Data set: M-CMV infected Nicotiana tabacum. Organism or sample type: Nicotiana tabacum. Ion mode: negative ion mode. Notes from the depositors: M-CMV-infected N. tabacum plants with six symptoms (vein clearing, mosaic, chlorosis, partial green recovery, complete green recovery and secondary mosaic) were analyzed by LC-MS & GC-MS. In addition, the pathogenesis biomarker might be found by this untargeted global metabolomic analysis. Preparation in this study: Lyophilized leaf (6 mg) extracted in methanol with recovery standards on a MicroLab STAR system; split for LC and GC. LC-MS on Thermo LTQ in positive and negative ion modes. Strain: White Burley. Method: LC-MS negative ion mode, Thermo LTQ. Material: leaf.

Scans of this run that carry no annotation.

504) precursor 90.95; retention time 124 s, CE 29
90.79,999
89.89,171

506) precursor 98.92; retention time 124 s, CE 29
98.74,999
54.68,44

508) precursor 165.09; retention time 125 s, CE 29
164.95,134
148.87,121
147.95,139
146.81,999
136.86,289
135.88,78
135.09,46
133.00,82
120.87,122
120.13,72
101.87,141
100.71,43
92.88,39
86.83,35
75.86,48
74.81,91
74.00,102
71.83,36

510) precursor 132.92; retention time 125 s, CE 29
132.87,999
131.87,59

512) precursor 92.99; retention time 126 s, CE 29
92.81,999
91.75,240

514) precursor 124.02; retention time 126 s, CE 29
123.83,161
104.95,64
103.79,21
79.64,757
61.80,999

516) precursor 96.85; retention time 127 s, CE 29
96.67,999
52.81,23

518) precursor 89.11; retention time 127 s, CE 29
88.76,999
70.91,1

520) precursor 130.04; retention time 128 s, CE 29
129.96,999
112.93,9
110.93,17
100.77,11
85.96,9
84.91,25

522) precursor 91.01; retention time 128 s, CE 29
90.80,999
88.93,11

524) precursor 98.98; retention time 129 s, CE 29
98.73,999
69.88,1
54.77,32

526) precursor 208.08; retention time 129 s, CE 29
191.08,21
190.02,59
189.07,26
165.08,68
163.97,999
162.98,23
146.98,20
146.04,74
144.98,40
120.98,104
119.90,197
118.82,39

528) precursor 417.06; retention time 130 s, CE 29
208.12,999
207.14,28

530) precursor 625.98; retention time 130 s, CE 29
608.75,77
553.06,41
539.71,41
490.32,37
455.64,26
417.30,207
416.32,925
415.43,999
414.28,202
208.10,67
207.50,47

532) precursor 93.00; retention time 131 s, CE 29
92.70,999
73.94,5
72.88,5

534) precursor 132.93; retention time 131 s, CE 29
132.84,999
114.91,8

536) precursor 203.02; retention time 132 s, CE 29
203.00,25
185.99,92
172.96,30
159.92,52
158.90,999
141.86,110
115.88,268

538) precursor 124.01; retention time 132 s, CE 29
123.84,187
105.97,23
104.86,64
91.92,21
79.70,639
79.09,144
61.79,999

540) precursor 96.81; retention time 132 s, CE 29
96.61,999
52.71,27

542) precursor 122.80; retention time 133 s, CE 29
122.80,999
107.97,19
104.95,56
104.03,52
93.86,20
77.83,88
59.88,37
58.90,32

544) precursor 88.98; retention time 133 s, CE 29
88.80,999
87.99,170

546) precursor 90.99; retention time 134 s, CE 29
90.69,999
89.80,153

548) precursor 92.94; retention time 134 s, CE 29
92.71,999
73.95,2

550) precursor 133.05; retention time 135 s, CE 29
132.92,999
114.72,11

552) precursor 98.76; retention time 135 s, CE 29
98.83,999
54.68,41

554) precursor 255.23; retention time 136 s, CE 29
255.26,999
240.89,229
238.17,87
237.12,533
235.77,125
234.31,38
233.51,44
231.85,54
228.86,105
224.90,172
214.14,43
213.23,73
212.10,44
210.92,382
208.18,52
195.34,34
182.91,54
98.68,57

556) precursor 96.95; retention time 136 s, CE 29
96.75,999
52.65,25

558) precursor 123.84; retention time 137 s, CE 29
123.91,312
104.92,61
103.92,56
79.58,786
61.80,999

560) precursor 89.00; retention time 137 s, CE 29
88.88,999
87.86,130

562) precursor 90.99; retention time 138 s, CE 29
90.77,999
89.20,21
75.89,1

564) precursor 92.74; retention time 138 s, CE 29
92.82,999
60.90,5
59.94,3

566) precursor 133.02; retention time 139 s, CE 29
132.82,999

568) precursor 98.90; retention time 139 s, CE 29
98.87,999
54.70,37

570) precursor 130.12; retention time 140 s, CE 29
129.85,999
112.83,23
111.91,9
100.93,10
86.86,5
86.12,8
84.84,18
82.91,7

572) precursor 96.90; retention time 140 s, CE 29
96.66,999
52.75,33

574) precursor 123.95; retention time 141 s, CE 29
123.78,210
104.89,62
103.80,29
79.82,626
79.21,187
61.75,999

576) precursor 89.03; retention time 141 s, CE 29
88.81,999
87.92,166

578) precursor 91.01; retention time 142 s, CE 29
90.76,999
88.86,11
75.96,2
72.93,1
70.94,2

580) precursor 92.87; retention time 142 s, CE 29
92.85,999
73.82,13
72.92,8

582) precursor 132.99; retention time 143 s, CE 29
132.88,999

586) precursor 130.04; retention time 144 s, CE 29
129.90,999
111.87,7
110.90,10
100.95,6
85.96,9
84.85,21

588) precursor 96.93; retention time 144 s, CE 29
96.62,999
52.73,24

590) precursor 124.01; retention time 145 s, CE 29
123.85,224
104.94,44
103.87,21
79.69,635
78.91,101
61.67,999

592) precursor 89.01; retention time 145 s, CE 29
88.71,999
75.93,1

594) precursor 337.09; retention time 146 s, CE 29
190.90,999
172.95,157
162.90,82

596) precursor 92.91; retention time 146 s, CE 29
92.77,999
72.88,3

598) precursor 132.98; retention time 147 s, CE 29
132.82,999
118.87,1
114.85,9
103.97,1
101.87,1
100.93,3
99.93,1
87.94,2
74.90,1
59.89,1
58.94,1

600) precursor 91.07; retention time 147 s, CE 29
90.69,999
88.81,11
76.89,1

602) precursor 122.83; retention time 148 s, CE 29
122.80,999
104.97,52
104.34,27
95.00,18
93.92,27
93.00,5
90.80,62
83.68,24
78.99,13
77.91,55
59.56,30
58.85,37

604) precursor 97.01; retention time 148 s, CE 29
52.74,999

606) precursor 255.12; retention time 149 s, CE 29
255.19,626
246.84,38
242.93,33
241.04,169
238.49,37
237.23,210
233.11,90
231.99,999
226.15,46
224.61,156
219.97,37
212.14,44
211.02,198
210.08,35
208.22,42
193.01,58
190.99,55
88.92,35

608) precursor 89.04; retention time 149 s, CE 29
88.68,999
87.78,128

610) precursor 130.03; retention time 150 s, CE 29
129.91,999
112.95,5
111.85,7
110.84,15
100.85,8
85.87,12
84.83,30

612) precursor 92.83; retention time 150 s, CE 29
92.74,999
91.66,203

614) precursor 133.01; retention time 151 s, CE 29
132.87,999
114.88,10

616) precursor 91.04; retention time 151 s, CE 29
90.76,999
76.91,3

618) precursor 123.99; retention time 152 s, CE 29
123.92,195
104.82,35
79.50,689
61.75,999

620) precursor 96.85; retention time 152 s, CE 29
96.65,999
52.72,26

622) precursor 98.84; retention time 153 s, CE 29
98.76,999
54.70,41

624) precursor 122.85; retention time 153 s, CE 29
122.86,999
107.96,8
104.76,47
103.80,31
94.90,8
77.82,94
59.78,44

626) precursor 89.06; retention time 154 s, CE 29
88.79,999
87.90,129

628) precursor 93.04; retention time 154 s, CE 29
92.82,999
73.95,2
72.96,1
62.00,2

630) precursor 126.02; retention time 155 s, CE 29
126.03,999
125.15,166

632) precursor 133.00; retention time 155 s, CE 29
132.91,999
114.93,7

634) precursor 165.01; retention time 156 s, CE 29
164.97,153
148.95,164
147.92,106
146.77,999
137.02,506
135.98,178
135.00,88
132.87,115
131.91,61
120.96,249
119.98,73
118.92,58
101.81,98
100.83,85
92.84,58
86.76,61
74.73,133
73.81,167

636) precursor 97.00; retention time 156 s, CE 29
96.66,999
52.70,28

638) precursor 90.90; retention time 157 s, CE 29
90.67,999
76.97,1

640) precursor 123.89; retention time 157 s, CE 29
123.86,427
104.84,51
79.45,820
61.77,999
59.65,23

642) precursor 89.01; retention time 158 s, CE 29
88.66,999
74.88,4

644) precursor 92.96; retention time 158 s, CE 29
92.81,999
73.97,4
72.92,8

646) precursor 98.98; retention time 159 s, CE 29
98.81,999
54.68,51

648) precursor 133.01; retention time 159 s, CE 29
132.86,999
114.85,7

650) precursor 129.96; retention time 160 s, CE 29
129.90,999
111.87,5
110.77,10
84.81,22

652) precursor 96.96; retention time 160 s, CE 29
96.66,999
52.76,27
